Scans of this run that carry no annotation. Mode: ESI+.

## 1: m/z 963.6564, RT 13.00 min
683.3578 (1000)
336.2702 (175)
335.2575 (403)
313.2706 (266)
261.2222 (217)
255.1551 (165)
145.0456 (192)

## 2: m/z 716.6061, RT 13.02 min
698.5572 (47)
536.4991 (51)
520.5043 (72)
519.4962 (52)
518.4909 (171)
506.4920 (71)
282.2812 (144)
272.2591 (52)
265.2726 (190)
264.2690 (1000)
252.2692 (209)

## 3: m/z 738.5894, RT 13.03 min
736.5233 (138)
736.4661 (139)
627.4523 (269)
626.4434 (435)
625.4402 (1000)
611.4692 (237)
387.2524 (178)
373.2572 (130)
306.2795 (131)
179.1427 (130)
165.0900 (189)
154.1343 (163)
109.1004 (198)
95.0905 (130)

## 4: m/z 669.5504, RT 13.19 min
622.0364 (513)
609.4767 (617)
531.4131 (1000)
373.2272 (519)
321.2454 (506)
308.2369 (519)
307.2235 (747)
285.8121 (526)
109.0848 (584)

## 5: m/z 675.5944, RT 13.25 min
358.2825 (276)
357.2794 (1000)
339.2683 (156)
321.2579 (64)
311.2740 (47)
283.2642 (81)
275.2003 (77)
265.2549 (63)
261.1849 (104)
249.1863 (43)
247.2398 (56)
247.1684 (100)
235.1676 (45)
229.1958 (53)
221.1536 (75)
215.1800 (118)
201.1655 (47)
195.1384 (51)
189.1613 (48)
175.1460 (43)
163.1478 (59)
161.1324 (67)
149.1330 (40)
135.1146 (52)

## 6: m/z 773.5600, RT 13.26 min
771.5346 (283)
522.3207 (170)
522.2869 (172)
521.3138 (156)
520.2980 (267)
519.2902 (1000)
519.2383 (190)
496.2963 (533)
495.2892 (984)
493.2825 (443)
491.3728 (172)
473.3126 (160)
438.1913 (158)
431.2133 (213)
415.2022 (166)
353.2772 (168)
351.2253 (156)
321.1642 (178)
311.2562 (279)
277.1849 (186)
275.1964 (160)
249.1841 (186)
184.0731 (816)
160.9695 (170)

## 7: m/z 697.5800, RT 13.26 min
695.4921 (382)
694.5514 (327)
597.4852 (245)
574.4903 (464)
573.4879 (897)
415.3013 (471)
415.2478 (368)
414.3018 (1000)
401.2649 (577)
397.2680 (293)
340.2687 (224)
339.2640 (812)
323.2519 (981)
323.2165 (264)
313.2760 (368)
313.2182 (245)
278.1762 (259)
265.1907 (245)
252.1533 (262)
212.1519 (288)
201.1651 (685)
191.1080 (228)
185.1361 (224)
158.0782 (219)
149.1335 (435)
135.1190 (401)
121.1013 (358)
95.0812 (365)

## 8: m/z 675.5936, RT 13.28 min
358.2829 (256)
357.2788 (1000)
339.2677 (136)
321.2566 (59)
311.2733 (75)
283.2638 (47)
275.2007 (56)
265.2529 (88)
261.1849 (96)
247.2433 (64)
247.1694 (92)
221.1552 (53)
215.1796 (83)
201.1643 (57)
195.1372 (53)
193.1237 (44)
175.1472 (54)
163.1476 (53)
161.1316 (54)
149.1320 (67)
147.1171 (41)
135.1161 (56)

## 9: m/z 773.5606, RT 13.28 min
611.4780 (50)
521.3033 (108)
520.3010 (237)
519.2914 (739)
497.3076 (70)
496.2942 (316)
495.2915 (1000)
493.2754 (88)
335.2626 (128)
312.2580 (60)
311.2583 (182)
263.2288 (42)
243.0833 (44)
241.0602 (48)
237.2227 (66)
219.2148 (53)
185.0411 (65)
184.0787 (48)
149.1334 (45)
135.1170 (80)
121.1007 (46)
111.1178 (44)

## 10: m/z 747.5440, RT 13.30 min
498.3110 (199)
497.3071 (494)
492.2677 (269)
491.2616 (1000)
469.2841 (45)
313.2722 (50)
307.2291 (75)
127.0379 (54)

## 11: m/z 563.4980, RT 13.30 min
314.2761 (223)
313.2746 (1000)
308.2245 (53)
307.2264 (504)
257.2511 (59)
239.2356 (70)
234.1956 (68)
233.1888 (518)
216.1823 (143)
215.1800 (497)
205.1947 (109)
173.1325 (132)
159.1165 (120)
149.1333 (118)
149.1003 (59)
147.1172 (96)
145.1013 (123)
137.1354 (55)
136.1190 (65)
135.1167 (216)
133.1010 (107)
123.1182 (85)
121.0994 (109)
117.0677 (58)
109.0996 (101)
107.0845 (105)
95.0842 (100)
93.0707 (76)

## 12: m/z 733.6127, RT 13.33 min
360.2962 (111)
359.2935 (322)
358.2788 (294)
357.2797 (1000)
341.2882 (51)
339.2675 (114)
323.2721 (109)
263.1993 (57)
249.1877 (99)
247.1689 (62)
230.1947 (53)
229.1935 (51)
221.1531 (116)
215.1748 (66)
209.1524 (48)
203.1793 (73)
201.1688 (58)
195.1376 (162)
181.1245 (140)
178.1676 (57)
177.1259 (51)
175.1479 (75)
167.1042 (60)
151.1113 (47)
149.1363 (95)
135.1169 (139)
123.0831 (59)
109.1044 (70)

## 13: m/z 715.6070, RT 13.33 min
431.2410 (93)
416.3156 (372)
361.2917 (71)
360.3002 (100)
359.2975 (522)
358.2838 (216)
357.2791 (1000)
341.2888 (329)
339.2728 (108)
323.2737 (345)
313.2839 (70)
282.2824 (105)
263.2007 (86)
249.1879 (158)
247.1622 (89)
221.1526 (116)
203.1788 (115)
195.1399 (192)
191.1405 (79)
189.1656 (103)
179.1412 (94)
177.1682 (72)
175.1488 (84)
163.1474 (236)
161.1339 (130)
149.1303 (176)
135.1177 (159)
93.0706 (85)

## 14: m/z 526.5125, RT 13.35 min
490.4568 (46)
254.2524 (136)
237.2392 (242)
236.2382 (1000)
225.2440 (41)
224.2406 (222)
107.0837 (40)
97.1003 (61)

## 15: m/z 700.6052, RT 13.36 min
682.5665 (45)
574.4913 (96)
573.4855 (222)
520.5079 (127)
401.2664 (82)
317.2565 (43)
282.2758 (122)
265.2703 (193)
264.2693 (1000)
261.2237 (67)
252.2684 (126)
239.2357 (64)
177.1623 (43)
145.0984 (58)
119.0849 (52)

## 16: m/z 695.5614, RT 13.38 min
573.4728 (105)
571.4582 (96)
419.2849 (83)
401.2599 (145)
385.2850 (83)
335.2514 (120)
333.2442 (91)
323.2761 (71)
323.2484 (80)
322.2421 (100)
321.2394 (1000)
321.2005 (104)
311.2501 (79)
264.2755 (132)
261.2198 (96)
183.0450 (79)
173.1274 (69)
159.1146 (82)
135.0827 (95)
119.0836 (92)
95.0870 (76)

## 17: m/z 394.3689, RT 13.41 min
323.2596 (172)
322.2530 (388)
149.0255 (168)
134.0972 (1000)

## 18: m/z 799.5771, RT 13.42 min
523.3138 (40)
522.3141 (321)
521.3081 (1000)
520.2979 (315)
519.2928 (851)
497.3131 (41)
337.2756 (136)
335.2590 (137)
263.2354 (57)
243.0821 (62)
185.0409 (43)

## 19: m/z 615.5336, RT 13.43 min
598.4861 (395)
597.4912 (584)
542.4621 (230)
531.4021 (258)
523.4540 (270)
339.2895 (269)
338.2787 (317)
337.2734 (1000)
335.2572 (916)
311.2561 (233)
263.2397 (244)
261.2244 (806)
259.2090 (297)
243.2120 (322)
175.1467 (288)
173.1329 (254)
161.1318 (219)
159.1185 (319)
149.1272 (246)
147.1160 (433)
145.1016 (309)
137.1318 (258)
135.1135 (313)
123.1138 (247)
121.1021 (416)
109.1019 (537)
107.0851 (439)
95.0875 (380)

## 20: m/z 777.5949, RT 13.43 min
774.5330 (115)
741.5217 (120)
616.5052 (135)
615.4957 (290)
597.4882 (153)
387.2933 (97)
375.2507 (107)
371.2592 (103)
369.2484 (102)
338.2798 (360)
337.2723 (1000)
336.2667 (193)
335.2582 (969)
303.2282 (222)
291.2311 (98)
279.2325 (92)
263.2414 (146)
261.2267 (283)
217.1209 (91)
175.1492 (108)
173.1319 (231)
157.1070 (118)
149.1317 (244)
147.1143 (223)
119.0859 (199)
109.0950 (128)
97.0637 (135)
93.0697 (141)

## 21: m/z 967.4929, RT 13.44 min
801.5394 (97)
800.5298 (447)
799.5344 (1000)
519.2914 (103)

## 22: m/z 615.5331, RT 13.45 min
598.4977 (200)
597.4889 (672)
541.4651 (183)
523.4534 (219)
338.2768 (305)
337.2726 (1000)
335.2585 (546)
263.2347 (183)
261.2233 (630)
259.2076 (294)
243.2135 (287)
201.1636 (217)
189.1663 (258)
175.1487 (305)
173.1341 (326)
163.1470 (281)
161.1312 (238)
159.1164 (210)
149.1316 (331)
147.1158 (348)
135.1169 (275)
133.1015 (372)
123.1168 (256)
121.1011 (268)
119.0852 (274)
109.1027 (479)
107.0833 (178)
95.0848 (353)

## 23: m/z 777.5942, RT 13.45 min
616.4988 (143)
615.4956 (450)
597.4871 (175)
387.2625 (131)
371.2610 (144)
338.2776 (347)
337.2744 (853)
336.2631 (189)
335.2584 (1000)
333.2420 (108)
305.2481 (156)
303.2371 (104)
301.2161 (109)
279.2317 (104)
263.2343 (143)
262.2283 (107)
261.2213 (573)
187.1456 (175)
177.1699 (102)
163.1498 (160)
159.1175 (183)
149.1313 (121)
135.1174 (169)
133.1005 (148)
123.1148 (119)
119.0838 (108)
110.1063 (126)
109.1009 (179)

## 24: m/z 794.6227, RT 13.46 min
616.4945 (58)
615.4896 (74)
598.4930 (81)
597.4890 (305)
523.4417 (91)
521.3118 (213)
519.2914 (248)
339.2854 (63)
338.2803 (101)
337.2725 (1000)
336.2607 (235)
335.2585 (931)
333.2486 (58)
317.2455 (55)
277.2146 (58)
263.2411 (79)
261.2230 (211)
259.2034 (63)
177.1587 (54)
175.1488 (60)
173.1329 (101)
161.1347 (64)
159.1126 (58)
147.1162 (83)
135.1148 (94)
121.1023 (87)
107.0873 (52)
93.0681 (52)

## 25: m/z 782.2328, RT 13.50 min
417.0486 (176)
375.0774 (313)
373.0946 (238)
372.0946 (213)
363.0166 (228)
362.0294 (389)
361.0287 (556)
360.0271 (402)
359.0700 (674)
358.0645 (258)
357.0660 (779)
356.0679 (328)
355.0659 (1000)
301.0593 (586)
299.0590 (406)
299.0286 (182)
287.0127 (255)
286.0243 (243)
285.0023 (178)
239.0959 (167)
227.0492 (183)
224.0582 (165)
223.0632 (309)
189.0955 (155)
184.0723 (951)
177.1300 (176)
137.0620 (167)
87.0432 (193)

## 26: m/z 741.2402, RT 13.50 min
629.4666 (54)
429.0913 (76)
417.0328 (58)
416.0376 (73)
415.0345 (187)
361.0235 (72)
360.0276 (122)
359.0297 (484)
356.0760 (45)
355.0714 (154)
344.9789 (171)
341.0215 (43)
304.2659 (50)
301.0593 (142)
300.0637 (208)
299.0623 (1000)
285.0110 (91)
281.0511 (157)
240.0983 (52)
239.0963 (400)
225.0456 (179)
167.0561 (400)
149.0452 (72)

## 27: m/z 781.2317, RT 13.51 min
432.0922 (122)
431.0895 (184)
430.0854 (124)
373.1028 (293)
372.1015 (196)
371.1010 (188)
362.0246 (156)
361.0274 (453)
360.0318 (314)
359.0280 (440)
358.0684 (353)
357.0693 (1000)
356.0685 (666)
355.0713 (546)
303.0186 (105)
302.0602 (107)
301.0618 (450)
300.0601 (353)
299.0633 (674)
287.0078 (194)
286.0110 (255)
285.0095 (360)
227.0402 (112)
225.0578 (187)
225.0450 (171)
224.0646 (286)
223.0631 (563)
167.0545 (158)

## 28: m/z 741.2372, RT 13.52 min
503.1040 (47)
429.0883 (118)
417.0391 (52)
416.0404 (107)
415.0353 (221)
361.0251 (60)
360.0308 (154)
359.0302 (512)
356.0685 (62)
355.0705 (120)
346.9762 (65)
345.9817 (58)
344.9778 (196)
341.0254 (84)
304.2632 (42)
301.0609 (182)
300.0640 (281)
299.0629 (1000)
285.0120 (85)
282.0538 (65)
281.0545 (146)
240.0964 (96)
239.0936 (378)
226.0443 (64)
225.0436 (362)
168.0555 (89)
167.0557 (622)
149.0436 (127)

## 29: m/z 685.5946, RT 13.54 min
683.5374 (523)
667.5473 (166)
574.4724 (291)
573.4908 (1000)
571.4758 (274)
571.4398 (181)
414.2985 (208)
335.2498 (170)
333.2810 (213)
332.2716 (264)
313.2688 (208)
311.2439 (179)
276.2075 (168)
263.2303 (192)
245.2240 (162)
243.2167 (151)
237.2239 (206)
195.0023 (200)
193.1857 (153)
190.9033 (145)
187.1453 (230)
169.0286 (264)
161.1320 (174)
145.1022 (151)
135.1165 (291)
107.0834 (179)
97.1018 (149)
77.0342 (176)

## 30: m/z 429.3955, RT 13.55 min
427.3109 (76)
303.2394 (54)
233.1546 (107)
223.1479 (41)
215.1393 (59)
205.1212 (119)
203.1438 (62)
191.1078 (284)
189.1212 (41)
187.1531 (54)
187.1134 (46)
177.0931 (255)
175.1120 (151)
166.0920 (209)
165.0917 (1000)
165.0664 (53)
163.1105 (147)
159.1173 (51)
149.0962 (167)
137.1338 (41)
135.0815 (190)
133.0691 (49)
123.0814 (52)
119.0914 (46)

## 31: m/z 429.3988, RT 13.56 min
289.2113 (42)
261.1820 (43)
233.1556 (86)
219.1393 (144)
205.1231 (271)
204.1143 (43)
203.1046 (45)
192.1114 (56)
191.1084 (223)
190.0997 (42)
187.1125 (40)
178.0922 (42)
177.1293 (46)
177.0886 (260)
175.1077 (51)
166.0949 (181)
165.0906 (1000)
163.1103 (262)
159.1163 (52)
149.0964 (156)
137.0956 (67)
135.0814 (64)
121.1018 (47)
109.1032 (66)

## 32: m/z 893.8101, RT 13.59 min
430.3748 (271)
429.3727 (1000)
205.1232 (52)
165.0907 (333)
163.1125 (51)

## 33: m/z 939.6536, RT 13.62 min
778.5544 (208)
777.5353 (269)
684.3540 (544)
683.3542 (635)
660.3408 (316)
659.3611 (1000)
576.5082 (171)
497.3209 (367)
314.2731 (183)
313.2707 (259)
245.2316 (157)
159.1501 (220)
145.0595 (191)

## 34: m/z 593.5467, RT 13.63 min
576.5111 (144)
575.4980 (113)
338.2787 (198)
337.2748 (735)
314.2762 (348)
313.2753 (1000)
310.3078 (80)
263.2390 (149)
257.2484 (98)
245.2264 (85)
239.2394 (76)
177.1612 (43)
175.1471 (43)
163.1479 (59)
149.1317 (52)
137.1321 (47)
123.1126 (83)
121.0962 (40)
109.1004 (73)
97.1020 (45)
95.0843 (87)
85.0668 (47)

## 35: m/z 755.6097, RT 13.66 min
643.4626 (93)
629.4715 (80)
576.5106 (136)
575.5045 (374)
417.2602 (63)
371.2610 (74)
349.2014 (127)
348.1862 (120)
347.1895 (313)
338.2727 (181)
337.2741 (671)
315.2800 (66)
314.2737 (295)
313.2743 (1000)
263.2376 (153)
245.2282 (70)
243.1754 (60)
239.2414 (112)
184.0735 (60)
151.1485 (51)
133.1000 (50)
121.1004 (44)
113.0603 (43)
107.0807 (82)
81.0723 (43)

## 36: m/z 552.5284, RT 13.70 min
550.6320 (42)
280.2643 (157)
263.2561 (253)
262.2544 (1000)
251.2573 (73)
250.2523 (127)
245.2259 (54)
107.0858 (50)

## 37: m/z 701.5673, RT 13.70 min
699.5177 (203)
642.5190 (91)
641.5170 (237)
576.5029 (54)
575.5018 (311)
574.4904 (140)
573.4928 (304)
572.4601 (81)
417.2600 (163)
403.2682 (50)
402.2717 (295)
401.2660 (1000)
401.1663 (56)
357.2466 (55)
342.2606 (82)
341.2453 (92)
333.2938 (56)
317.2403 (76)
313.2760 (171)
263.2400 (148)
261.2219 (103)
240.2468 (59)
239.2461 (62)
183.0384 (79)
167.1108 (76)
109.1013 (65)
81.0691 (51)

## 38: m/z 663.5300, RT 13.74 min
646.4901 (135)
645.4784 (357)
601.5073 (89)
578.4620 (108)
577.4619 (261)
576.4625 (908)
559.4509 (108)
558.4355 (83)
496.2714 (80)
495.2653 (87)
435.2828 (111)
422.2752 (426)
421.2687 (1000)
404.2664 (113)
403.2618 (220)
403.2186 (74)
359.2427 (58)
355.2657 (53)
335.2364 (63)
334.2363 (316)
284.8141 (56)
233.0763 (56)
189.1584 (66)
177.1636 (84)
149.1356 (64)
128.0317 (224)
121.1007 (121)
105.0685 (55)

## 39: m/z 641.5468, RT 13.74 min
400.2846 (71)
399.2872 (113)
382.2766 (55)
381.2734 (247)
313.2603 (52)
312.2527 (198)
295.2524 (98)
294.2444 (307)
284.2555 (43)
280.2635 (43)
267.2542 (72)
266.2489 (471)
239.2251 (47)
238.2538 (45)
238.2247 (216)
237.2214 (1000)
219.2146 (53)
163.0707 (100)
145.0610 (547)
135.1159 (53)
117.0671 (48)
109.1018 (41)
106.0499 (108)

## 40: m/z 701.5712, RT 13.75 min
573.4843 (62)
403.2704 (41)
402.2695 (290)
401.2665 (1000)
323.2573 (87)

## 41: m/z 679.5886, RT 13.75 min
320.2688 (68)
319.2640 (289)
302.2566 (222)
301.2522 (1000)
283.2405 (90)
273.2564 (61)
257.2264 (55)
245.2252 (160)
223.1709 (107)
219.2104 (146)
205.1580 (132)
199.1473 (103)
189.1660 (53)
187.1461 (88)
185.1319 (55)
183.1375 (114)
175.1483 (76)
163.1477 (86)
161.1321 (68)
147.1173 (65)
145.0971 (56)
135.1170 (125)
133.1035 (96)
121.0659 (69)
113.0589 (205)
107.0857 (59)
107.0498 (68)
95.0461 (96)

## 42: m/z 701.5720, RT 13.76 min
403.2769 (40)
402.2709 (266)
401.2669 (1000)
323.2548 (44)

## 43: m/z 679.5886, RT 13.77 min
319.2635 (332)
302.2556 (198)
301.2527 (1000)
283.2422 (122)
257.2218 (56)
245.2224 (102)
223.1682 (105)
219.2107 (171)
219.1747 (55)
213.1610 (60)
205.1573 (164)
185.1333 (59)
175.1465 (58)
163.1482 (52)
161.1336 (64)
159.1165 (59)
151.1460 (62)
149.1344 (89)
147.1174 (72)
145.1015 (54)
135.1144 (72)
121.1012 (89)
113.0593 (359)
109.1011 (66)
107.0492 (65)
95.0844 (72)
95.0494 (59)
93.0706 (65)

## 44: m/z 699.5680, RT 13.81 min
575.4982 (62)
574.4899 (47)
573.4918 (89)
415.2401 (49)
402.2692 (221)
401.2672 (1000)
322.2457 (64)
321.2426 (204)
183.0400 (46)

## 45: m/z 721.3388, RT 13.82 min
719.5338 (49)
611.4620 (49)
598.4905 (70)
597.4922 (289)
596.4611 (43)
593.4398 (45)
555.3865 (78)
554.3917 (398)
553.3853 (1000)
468.3814 (59)
465.2473 (48)
443.2575 (43)
335.2584 (66)
293.2106 (42)
261.2306 (87)
245.2376 (53)
165.0853 (45)
161.1319 (71)
149.1318 (50)
148.9960 (159)
147.1133 (59)
109.1030 (100)
95.0857 (92)
93.0681 (53)

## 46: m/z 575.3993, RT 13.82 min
494.3604 (46)
493.3648 (45)
477.3584 (76)
476.3485 (247)
476.2768 (43)
475.3525 (1000)
461.3376 (46)
313.2901 (45)
227.0583 (44)
211.0663 (46)
210.0571 (107)
209.0564 (669)
209.0238 (49)
157.1600 (61)
109.1058 (45)
95.0869 (45)
93.0713 (46)

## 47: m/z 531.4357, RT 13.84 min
431.3859 (195)
430.3815 (409)
266.1078 (69)
265.1093 (284)
262.2520 (224)
250.2629 (44)
238.2559 (56)
166.0916 (84)
165.0905 (1000)
164.0834 (202)
149.0958 (78)

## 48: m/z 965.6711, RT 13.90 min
803.5629 (494)
688.3835 (403)
682.3651 (359)
681.3446 (1000)
583.0186 (342)
109.1003 (351)

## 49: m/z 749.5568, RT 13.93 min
747.5578 (204)
747.4875 (285)
731.4631 (229)
709.3732 (219)
683.3619 (165)
627.4689 (169)
621.4757 (602)
620.4714 (414)
597.4827 (237)
499.3160 (227)
497.3081 (440)
493.2821 (1000)
375.2475 (185)
295.1925 (165)
277.1787 (427)
249.1816 (237)
148.9989 (985)
147.1203 (200)
137.0599 (198)
134.9816 (233)
115.0427 (177)

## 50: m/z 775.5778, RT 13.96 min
773.4936 (181)
522.3166 (243)
521.3108 (715)
496.3114 (471)
495.2952 (1000)
495.2306 (294)
402.2769 (186)
401.2674 (482)
401.2383 (250)
387.2869 (184)
311.2605 (255)
301.2553 (237)
269.1119 (173)
263.1993 (181)
210.0211 (175)

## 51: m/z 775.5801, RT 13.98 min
772.4678 (101)
521.2772 (86)
496.2971 (195)
495.3001 (469)
494.2877 (77)
402.2748 (196)
401.2677 (1000)
337.2700 (81)
311.2643 (93)
301.2568 (135)
284.7903 (77)
145.0478 (116)
95.0450 (84)

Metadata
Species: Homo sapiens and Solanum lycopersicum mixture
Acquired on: maXis
Preparation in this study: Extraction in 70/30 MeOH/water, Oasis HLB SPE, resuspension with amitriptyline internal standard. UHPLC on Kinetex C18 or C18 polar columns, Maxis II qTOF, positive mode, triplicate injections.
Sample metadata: material: mixture of human serum (NIST SRM 1950), human fecal extracts and tomato seedling extract; serum percent: 0; extract: 70/30 methanol/water, SPE Oasis HLB
Dataset: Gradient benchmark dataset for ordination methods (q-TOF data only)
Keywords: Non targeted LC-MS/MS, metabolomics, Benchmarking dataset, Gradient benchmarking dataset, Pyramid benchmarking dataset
